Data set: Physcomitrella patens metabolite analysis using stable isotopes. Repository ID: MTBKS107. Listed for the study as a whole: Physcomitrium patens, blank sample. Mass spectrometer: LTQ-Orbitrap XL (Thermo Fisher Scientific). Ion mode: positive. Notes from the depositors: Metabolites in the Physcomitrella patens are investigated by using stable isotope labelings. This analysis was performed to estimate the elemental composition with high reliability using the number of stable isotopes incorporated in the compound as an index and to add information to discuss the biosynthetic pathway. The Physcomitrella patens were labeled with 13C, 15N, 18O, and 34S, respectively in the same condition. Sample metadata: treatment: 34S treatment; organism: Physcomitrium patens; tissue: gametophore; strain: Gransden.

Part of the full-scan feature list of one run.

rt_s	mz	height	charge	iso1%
1679	516.280	2.6e4	1	32
1683	274.165	5.1e4	1	16
1688	158.003	1.3e5	-	-
1688	111.020	2.1e4	-	-
1692	589.265	1.9e4	1	50
1699	552.301	3.2e4	1	28
1702	537.290	5.4e4	-	-
1702	554.317	2.9e4	-	-
1702	499.253	2.9e4	1	28
1702	223.067	2.1e4	-	-
1704	280.227	7.8e4	1	19
1704	843.364	2.4e4	-	-
1704	286.165	1.8e4	-	-
1704	860.391	1.8e4	1	36
1706	580.332	3.0e4	1	23
1709	219.174	3.8e4	-	-
1711	317.123	1.5e5	1	13
1711	333.118	1.2e5	1	14
1711	177.148	1.2e5	1	8
1711	201.039	1.2e5	1	8
1711	335.133	9.6e4	1	13
1711	405.048	9.5e4	-	-
1711	305.123	9.3e4	1	16
1711	127.039	8.1e4	-	-
1711	421.079	7.8e4	1	16
1711	478.113	6.6e4	1	20
1711	299.112	6.3e4	1	16
1711	353.144	6.1e4	1	19
1711	830.250	6.0e4	1	35
1711	293.086	4.8e4	-	-
1711	143.034	4.4e4	-	-
1711	275.076	3.6e4	-	-
1711	195.101	3.3e4	-	-
1711	463.157	3.3e4	1	16
1711	407.191	3.2e4	-	-
1711	673.255	3.1e4	-	-
1711	664.259	3.0e4	2	101
1711	758.192	3.0e4	-	-
1711	241.074	2.8e4	-	-
1711	211.043	2.6e4	-	-
1711	311.097	2.4e4	-	-
1711	495.165	2.4e4	-	-
1711	456.244	2.4e4	-	-
1711	365.016	2.3e4	-	-
1711	213.039	2.2e4	-	-
1711	463.149	2.1e4	-	-
1711	219.050	2.1e4	-	-
1711	232.078	2.0e4	-	-
1711	229.034	1.9e4	-	-
1711	281.102	1.9e4	-	-
1711	319.102	1.9e4	-	-
1711	484.239	1.8e4	-	-
1711	105.018	1.7e4	-	-
1711	290.087	1.7e4	-	-
1711	902.307	1.7e4	-	-
1712	442.243	3.5e4	1	21
1712	442.199	2.5e4	-	-
1712	587.082	2.3e4	-	-
1715	694.306	2.3e4	1	31
1724	571.087	2.4e4	1	33
1726	158.003	1.2e5	-	-
1729	182.985	1.4e5	-	-
1731	177.148	4.2e4	-	-
1731	351.128	3.1e4	-	-
1731	425.201	2.8e4	-	-
1731	132.004	2.1e4	-	-
1731	732.323	1.8e4	-	-
1733	587.081	4.2e4	1	33
1736	271.242	9.1e4	1	21
1736	303.147	3.9e4	2	35
1736	716.329	2.5e4	-	-
1736	289.252	2.2e4	-	-
1736	276.016	2.1e4	-	-
1736	637.286	1.9e4	1	46
1738	634.194	2.9e4	1	32
1738	649.286	2.7e4	1	39
1738	308.222	2.7e4	-	-
1738	219.174	2.1e4	-	-
1748	556.275	5.0e4	1	32
1748	589.097	2.1e4	1	29
1752	619.276	7.6e4	1	41
1752	318.227	1.9e4	1	17
1755	230.175	4.4e4	-	-
1755	275.233	1.9e4	-	-
1762	232.980	5.6e4	1	6
1764	605.260	2.8e4	1	35
1764	250.216	2.2e4	-	-
1767	617.260	2.0e4	-	-
1772	224.067	6.1e4	-	-
1774	182.985	1.5e5	1	6
1774	480.157	1.8e4	-	-
1776	541.264	6.0e4	1	26
1776	558.291	4.0e4	1	27
1779	584.306	1.7e4	1	40
1783	290.196	2.2e4	-	-
1786	223.067	1.8e4	-	-
1788	158.003	1.0e5	-	-
1788	474.233	1.8e4	-	-
1793	207.101	3.2e4	-	-
1793	320.058	2.9e4	-	-
